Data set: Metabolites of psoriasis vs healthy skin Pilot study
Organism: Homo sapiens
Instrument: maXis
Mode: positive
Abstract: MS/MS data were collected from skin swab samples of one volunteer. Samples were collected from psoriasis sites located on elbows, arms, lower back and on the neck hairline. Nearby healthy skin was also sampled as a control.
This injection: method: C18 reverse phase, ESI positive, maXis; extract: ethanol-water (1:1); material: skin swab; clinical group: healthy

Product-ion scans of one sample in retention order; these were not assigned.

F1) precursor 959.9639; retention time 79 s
315.078 25
466.978 49
563.812 17
563.879 27
594.849 3
647.728 20
652.986 7
673.690 21
737.955 24
740.912 36
749.965 38
789.999 16
790.049 12
793.456 16
854.034 32
885.977 3
917.032 11
928.385 10
957.988 21
959.975 100

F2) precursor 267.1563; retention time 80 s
93.074 25
139.117 31
165.998 23
211.249 34
224.029 27
228.229 23
232.938 22
240.015 33
249.124 32
249.149 36
249.252 22
251.186 28
267.155 100

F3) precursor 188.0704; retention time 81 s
99.043 30
102.971 42
111.078 30
112.975 15
118.062 24
125.093 41
135.083 39
143.998 55
144.094 41
146.053 34
160.079 38
169.088 25
171.100 24
181.036 36
188.069 100

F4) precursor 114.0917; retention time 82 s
85.277 13
114.093 100

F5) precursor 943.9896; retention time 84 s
337.099 17
451.493 11
492.743 13
514.973 16
528.769 10
665.137 11
665.855 5
670.943 9
675.761 1
774.813 13
829.888 11
858.938 9
908.043 8
925.680 7
943.986 100

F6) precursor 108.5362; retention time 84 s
87.004 100
89.507 48
97.517 73
98.510 74
104.408 17

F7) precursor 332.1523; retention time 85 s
105.037 26
109.066 19
123.040 7
149.059 100
200.103 28
224.062 19
287.023 12
291.998 20
293.083 16
315.223 16

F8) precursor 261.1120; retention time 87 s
123.082 44
132.108 69
143.108 19
147.114 48
167.067 37
175.033 49
197.113 44
209.154 44
220.977 41
227.164 55
244.116 52
244.931 46
261.109 100

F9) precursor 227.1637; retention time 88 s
99.114 41
105.037 62
109.099 43
114.091 38
116.074 92
118.090 44
127.115 45
133.104 30
140.061 48
149.060 100
151.073 42
151.130 24
152.111 58
153.086 34
159.207 43
173.103 33
181.234 42
183.106 38
206.080 42
209.150 34
209.177 29
211.100 62
211.134 41
213.134 30
227.164 39

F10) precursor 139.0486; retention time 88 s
84.957 58
88.023 44
97.069 42
97.958 42
102.970 52
121.039 100
121.061 54
131.964 13
139.051 40

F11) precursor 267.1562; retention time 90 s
83.047 22
109.099 26
120.081 30
177.006 20
189.059 10
215.016 10
216.105 33
242.049 15
246.114 32
248.111 35
249.058 11
267.155 100

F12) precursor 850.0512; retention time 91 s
228.938 23
256.963 34
303.984 21
309.965 32
320.913 19
339.021 32
357.957 26
359.942 32
381.059 32
398.091 23
436.921 24
480.103 16
503.190 25
543.967 25
563.841 13
563.973 30
573.950 13
577.040 27
583.856 15
583.956 28
596.135 23
635.988 18
650.975 16
655.986 23
676.004 21
676.991 18
679.005 35
684.814 23
696.019 18
808.002 100
808.071 22
808.993 20
810.067 10
812.751 17
850.043 60

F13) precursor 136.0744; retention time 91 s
95.031 65
136.075 100

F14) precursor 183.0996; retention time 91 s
97.972 38
102.975 18
103.074 19
108.960 33
113.963 14
118.945 18
121.070 36
124.041 20
125.983 22
126.833 7
131.971 24
137.075 22
141.958 32
143.084 29
148.979 29
156.135 22
158.974 30
159.969 100
160.973 50
162.006 19
164.006 25
165.095 32
166.092 20
173.064 17
177.981 24
178.981 19
180.037 30
183.099 86

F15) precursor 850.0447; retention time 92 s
223.990 13
232.920 26
233.078 16
243.945 27
245.930 22
246.923 32
299.004 28
317.939 20
389.165 35
410.768 32
411.469 44
419.973 21
422.752 23
453.950 33
458.004 28
477.953 21
523.944 22
549.806 20
563.964 26
579.962 12
589.021 22
596.990 30
644.081 30
655.976 23
675.972 46
676.976 25
688.169 22
717.049 29
753.361 18
807.303 18
808.001 100
808.995 44
810.067 24

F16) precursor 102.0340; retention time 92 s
84.962 100

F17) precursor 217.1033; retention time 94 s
101.093 55
137.062 48
144.081 100
171.144 40
181.121 54
183.102 71
201.114 44

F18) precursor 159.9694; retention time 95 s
81.064 44
97.968 41
113.021 18
113.093 33
113.966 36
114.089 25
118.940 32
129.053 37
130.048 40
131.975 33
137.989 9
140.959 38
141.101 30
142.102 41
144.000 26
144.030 39
159.969 100

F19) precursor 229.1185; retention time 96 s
84.043 13
105.035 31
113.963 21
116.072 75
116.971 24
118.083 64
132.099 30
149.060 100
151.078 27
159.968 27
167.075 32
181.978 18
183.111 27
183.139 7
211.007 30
211.100 38
211.160 31
212.100 12
212.221 8
213.137 30
229.120 74

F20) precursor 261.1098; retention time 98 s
109.066 31
131.068 37
136.042 33
170.061 20
172.068 25
179.064 16
189.127 35
191.147 21
197.077 21
227.164 14
238.039 10
261.112 100

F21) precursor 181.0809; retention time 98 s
95.973 45
97.972 28
101.027 41
105.033 30
113.966 39
123.082 18
126.095 49
127.077 47
128.043 34
128.083 27
131.975 65
139.037 29
139.966 39
140.043 30
141.957 100
144.991 32
152.995 41
155.070 23
156.136 41
158.984 38
159.968 76
162.839 7
165.091 53

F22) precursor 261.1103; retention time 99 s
127.106 88
143.034 81
148.991 94
150.059 84
156.139 82
176.935 9
178.963 54
181.118 69
198.834 50
199.069 82
207.135 75
209.151 47
212.013 100
214.038 71
215.028 69
225.194 74
226.146 65
227.158 68
232.026 21
233.035 47
243.120 44
245.088 90

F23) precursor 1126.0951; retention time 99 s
108.852 11
146.058 14
188.070 60
189.079 24
203.063 12
205.098 100
206.106 13
206.143 10
207.106 11
207.939 8
209.076 12
209.113 13
215.174 7
249.055 11
266.923 12
320.917 8
527.882 8
545.962 8
553.087 10
576.968 15
677.964 8
709.870 9
738.684 20
790.021 13
889.484 12
922.007 38
922.108 11
923.003 17
924.579 6
938.905 12
944.019 8
945.021 11
991.033 10
1027.772 8
1081.945 7
1107.974 11

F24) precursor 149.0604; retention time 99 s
94.746 4
149.062 100

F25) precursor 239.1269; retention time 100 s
105.033 32
157.054 27
161.134 32
163.078 100
166.090 30
167.111 46
175.117 39
179.110 18
181.089 46
203.900 27
209.073 39
221.113 33
222.158 32
234.866 11
239.126 36

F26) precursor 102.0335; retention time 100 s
88.025 77
90.527 100
94.186 68
97.028 78
99.529 84

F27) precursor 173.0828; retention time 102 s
88.989 89
95.083 94
100.991 49
102.969 82
109.025 72
109.101 74
111.047 86
114.098 82
131.930 68
133.094 69
137.099 43
149.939 86
155.102 24
161.937 100

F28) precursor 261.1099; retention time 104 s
95.044 34
101.059 25
121.103 38
132.100 62
143.106 40
150.061 30
163.032 39
181.127 22
197.049 23
198.111 30
207.135 44
209.160 31
211.015 32
213.971 25
216.953 23
217.038 25
227.167 20
234.077 21
243.156 31
244.116 21
261.108 100

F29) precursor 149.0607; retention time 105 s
84.041 33
88.048 57
93.066 36
104.053 56
129.953 28
130.968 44
131.978 44
132.044 12
149.063 100

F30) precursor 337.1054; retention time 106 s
89.056 20
107.966 20
120.077 24
153.069 21
183.093 19
185.097 20
200.030 20
218.111 22
225.089 7
225.117 18
238.066 16
249.127 23
265.156 20
278.250 14
278.874 5
279.036 36
291.068 20
294.006 10
319.192 15
319.287 16
337.102 100

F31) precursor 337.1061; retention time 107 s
115.059 51
140.066 45
145.055 100
167.085 83
188.199 11
195.053 75
206.086 26
207.991 64
293.931 98
296.369 75
297.054 75
307.081 75
319.132 62
329.171 92
332.835 81
335.254 74

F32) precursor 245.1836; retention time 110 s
86.097 42
111.079 37
153.093 24
165.158 28
169.119 33
182.094 28
193.126 30
203.044 26
211.134 100
211.171 19
229.122 33
230.134 41

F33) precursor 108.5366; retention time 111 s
90.953 31
91.071 42
97.515 43
98.512 100

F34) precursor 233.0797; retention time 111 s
108.971 4
125.863 2
161.139 10
162.072 2
167.106 15
169.083 22
170.957 12
188.090 16
190.140 19
196.121 12
197.113 10
199.153 6
214.879 13
215.127 15
217.100 17
217.145 15
223.051 11
233.078 100

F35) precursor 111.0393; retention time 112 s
87.000 51
88.022 42
96.008 49
99.011 100
100.015 34
100.035 42
111.042 34

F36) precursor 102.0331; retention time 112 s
88.025 100
91.997 20
94.047 35
95.033 41
97.032 30
97.921 15

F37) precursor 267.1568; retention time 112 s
167.116 24
173.152 23
191.101 19
207.089 13
225.188 23
236.003 24
250.151 17
250.937 20
251.041 18
251.158 5
251.180 16
267.155 100

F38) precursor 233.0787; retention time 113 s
89.067 31
105.035 13
114.074 16
131.950 21
151.083 22
167.103 11
173.045 12
190.121 6
197.111 17
197.136 27
215.133 22
217.085 12
217.129 5
233.081 100

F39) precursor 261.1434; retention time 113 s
109.062 33
130.055 46
132.101 68
143.103 23
177.136 11
188.071 46
198.117 29
199.131 42
207.139 71
209.151 29
225.152 32
243.005 32
244.126 40
245.086 26
245.130 40
248.917 9
252.932 17
261.143 100

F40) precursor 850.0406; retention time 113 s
158.088 13
177.991 30
222.819 18
249.934 14
257.132 22
276.975 21
340.986 19
410.973 15
431.024 23
447.270 17
460.983 15
500.998 13
523.953 21
528.102 11
543.971 17
561.276 10
583.976 21
587.994 15
621.211 21
623.199 13
631.100 13
633.179 13
658.157 16
675.986 15
678.974 11
693.990 14
695.982 11
727.891 15
760.953 15
782.374 32
802.165 14
808.012 100
808.071 40
808.984 19
839.416 17
850.041 28
